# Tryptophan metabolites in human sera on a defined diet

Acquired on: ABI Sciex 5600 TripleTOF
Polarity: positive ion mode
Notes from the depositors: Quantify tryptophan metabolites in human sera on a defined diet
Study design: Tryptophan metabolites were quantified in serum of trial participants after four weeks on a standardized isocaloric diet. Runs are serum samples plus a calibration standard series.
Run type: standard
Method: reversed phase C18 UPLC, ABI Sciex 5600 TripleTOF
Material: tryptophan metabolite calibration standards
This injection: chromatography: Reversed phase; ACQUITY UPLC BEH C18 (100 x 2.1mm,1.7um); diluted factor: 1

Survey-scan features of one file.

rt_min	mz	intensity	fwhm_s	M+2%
7.71	132.015	5.1e1	12	-
7.71	172.880	5.1e1	16	-
7.71	99.090	4.6e1	23	-
7.74	183.098	1.8e2	11	-
7.74	182.982	1.0e2	32	-
7.78	205.083	1.0e2	11	-
7.78	200.096	6.9e1	16	-
7.78	207.122	6.8e1	32	-
7.78	235.163	5.9e1	14	-
7.78	123.112	5.8e1	21	-
7.78	67.033	4.2e1	21	-
7.82	116.979	1.2e2	30	-
7.82	188.077	1.1e2	67	-
7.82	235.128	1.1e2	21	-
7.82	214.920	1.0e2	28	-
7.82	169.141	8.4e1	16	-
7.82	171.099	8.4e1	21	-
7.82	150.141	8.0e1	28	-
7.82	133.113	6.8e1	23	-
7.82	132.114	5.7e1	11	-
7.82	156.905	4.4e1	25	-
7.86	273.202	1.4e2	7	-
7.86	165.108	1.3e2	14	-
7.86	245.885	1.2e2	16	-
7.86	140.977	9.8e1	18	-
7.86	383.340	9.7e1	11	-
7.86	179.127	9.3e1	11	-
7.86	215.995	7.8e1	23	-
7.86	170.117	6.9e1	14	-
7.86	235.231	6.8e1	23	-
7.86	144.972	6.2e1	34	-
7.86	185.945	6.0e1	18	-
7.86	109.092	4.8e1	21	-
7.90	55.010	2.1e2	18	-
7.90	151.938	1.2e2	23	-
7.90	115.948	6.7e1	25	-
7.94	209.140	1.7e2	9	-
7.94	169.113	1.4e2	18	-
7.94	358.246	1.3e2	37	-
7.94	201.031	1.2e2	18	-
7.94	132.977	1.1e2	23	-
7.94	223.090	1.1e2	14	-
7.94	261.162	1.0e2	23	-
7.94	187.980	1.0e2	34	-
7.94	166.106	9.7e1	9	-
7.94	158.019	8.8e1	16	-
7.94	209.966	8.6e1	16	-
7.94	150.043	7.5e1	14	-
7.94	147.967	7.5e1	23	-
7.94	192.970	7.3e1	11	-
7.94	135.940	7.2e1	30	-
7.94	131.944	6.0e1	12	-
7.97	229.167	1.3e2	44	-
7.97	181.108	1.1e2	18	-
7.97	195.143	1.0e2	46	-
7.97	223.121	8.9e1	53	-
7.97	341.133	7.0e1	18	-
7.97	215.916	6.1e1	28	-
7.97	120.092	5.5e1	12	-
7.97	102.022	4.7e1	14	-
7.97	201.991	3.8e1	18	-
8.01	109.075	3.8e1	14	-
8.05	245.916	2.2e2	12	-
8.05	171.167	1.6e2	34	-
8.05	151.126	1.2e2	69	-
8.05	224.097	9.1e1	25	-
8.05	305.196	9.0e1	28	-
8.05	269.167	8.3e1	18	-
8.05	77.946	5.4e1	39	-
8.05	111.126	5.2e1	23	-
8.09	153.071	8.5e1	101	-
8.09	125.107	8.1e1	48	-
8.09	143.120	6.9e1	23	-
8.17	268.136	1.1e2	25	-
8.17	104.967	9.5e1	39	-
8.17	132.114	9.4e1	32	-
8.17	127.064	8.1e1	7	-
8.17	95.961	8.0e1	34	-
8.17	182.101	7.0e1	25	-
8.17	207.160	4.7e1	23	-
8.20	70.500	6.0e1	21	-
8.20	173.979	5.9e1	16	-
8.24	181.142	9.6e1	41	-
8.24	144.995	9.0e1	14	-
8.24	91.019	8.6e1	7	-
8.24	125.071	6.7e1	23	-
8.24	123.112	6.5e1	16	-
8.28	169.107	1.3e2	16	-
8.28	241.132	1.3e2	28	-
8.28	79.005	1.2e2	46	-
8.28	336.171	9.6e1	60	-
8.28	146.948	7.1e1	18	-
8.28	83.056	6.9e1	51	-
8.28	383.344	6.9e1	23	-
8.28	195.160	5.1e1	18	-
8.28	86.947	4.8e1	23	-
8.28	206.045	4.6e1	11	-
8.28	80.003	3.8e1	21	-
8.32	221.139	1.9e2	18	-
8.32	215.150	1.8e2	21	-
8.32	187.081	1.7e2	14	-
8.32	355.155	1.6e2	16	-
8.32	102.963	1.6e2	14	-
8.32	237.967	1.4e2	14	-
8.32	95.057	1.4e2	14	-
8.32	220.205	1.4e2	25	-
8.32	237.138	1.3e2	32	-
8.32	140.979	1.3e2	14	-
8.32	171.096	1.3e2	12	-
8.32	107.095	1.3e2	57	-
8.32	215.917	1.3e2	9	-
8.32	152.086	1.2e2	14	-
8.32	151.092	1.2e2	12	-
8.32	174.000	1.1e2	21	-
8.32	158.099	1.1e2	23	-
8.32	176.993	1.0e2	62	-
8.32	165.080	9.4e1	11	-
8.32	147.059	8.9e1	30	-
8.32	96.053	8.4e1	46	-
8.32	271.297	8.1e1	14	-
8.32	172.151	8.1e1	11	-
8.32	214.135	7.2e1	18	-
8.32	137.110	7.1e1	74	-
8.32	195.969	6.9e1	9	-
8.36	313.185	1.8e2	21	-
8.36	113.046	9.9e1	23	-
8.36	251.157	8.9e1	76	-
8.36	155.123	8.8e1	32	-
8.36	185.113	8.5e1	18	-
8.36	295.188	6.1e1	39	-
8.36	185.945	5.1e1	32	-
8.40	191.127	2.2e2	18	-
8.40	153.107	2.0e2	16	-
8.40	241.915	1.9e2	14	-
8.40	261.164	1.8e2	23	-
8.40	314.190	1.8e2	18	-
8.40	195.122	1.7e2	25	-
8.40	358.252	1.6e2	21	-
8.40	199.116	1.6e2	16	-
8.40	123.092	1.5e2	37	-
8.40	225.938	1.5e2	25	-
8.40	372.149	1.4e2	16	-
8.40	163.958	1.4e2	23	-
8.40	279.191	1.4e2	25	-
8.40	144.080	1.4e2	16	-
8.40	215.995	1.4e2	18	-
8.40	157.100	1.2e2	32	-
8.40	275.196	1.2e2	16	-
8.40	184.982	1.0e2	18	-
8.40	179.124	1.0e2	37	-
8.40	112.087	9.2e1	23	-
8.40	207.972	9.0e1	34	-
8.40	81.059	8.9e1	46	-
8.40	239.179	8.6e1	14	-
8.40	134.082	8.6e1	16	-
8.40	133.042	8.6e1	23	-
8.40	124.051	8.3e1	14	-
8.40	127.971	8.0e1	18	-
8.40	230.128	7.5e1	16	-
8.40	105.079	6.4e1	30	-
8.43	218.048	7.7e1	18	-
8.47	301.183	1.2e2	18	-
8.47	245.884	1.0e2	30	-
8.47	169.142	9.0e1	30	-
8.47	193.939	9.0e1	9	-
8.47	144.975	8.4e1	21	-
8.47	141.107	8.1e1	39	-
8.47	177.183	6.0e1	46	-
8.47	230.917	5.8e1	23	-
8.47	260.967	4.6e1	25	-
8.51	226.113	2.2e2	14	-
8.51	143.103	1.5e2	16	-
8.51	189.982	7.6e1	18	-
8.51	132.016	7.2e1	32	-
8.55	236.197	2.1e2	21	-
8.55	116.982	2.0e2	39	-
8.55	209.106	1.8e2	16	-
8.55	138.001	1.7e2	37	-
8.55	267.153	1.7e2	9	-
8.55	148.949	1.6e2	23	-
8.55	177.075	1.6e2	14	-
8.55	223.935	1.6e2	21	-
8.55	172.116	1.6e2	7	-
8.55	111.055	1.6e2	14	-
8.55	131.131	1.5e2	11	-
8.55	233.110	1.5e2	21	-
8.55	123.111	1.4e2	14	-
8.55	253.984	1.4e2	25	-
8.55	155.987	1.3e2	21	-
8.55	217.029	1.3e2	30	-
8.55	163.130	1.3e2	14	-
8.55	138.069	1.2e2	28	-
8.55	183.095	1.1e2	14	-
8.55	156.118	1.1e2	23	-
8.55	214.919	9.0e1	18	-
8.55	160.980	8.7e1	23	-
8.55	302.179	8.4e1	18	-
8.55	149.075	8.0e1	11	-
8.55	213.947	7.3e1	23	-
8.55	154.102	6.5e1	23	-
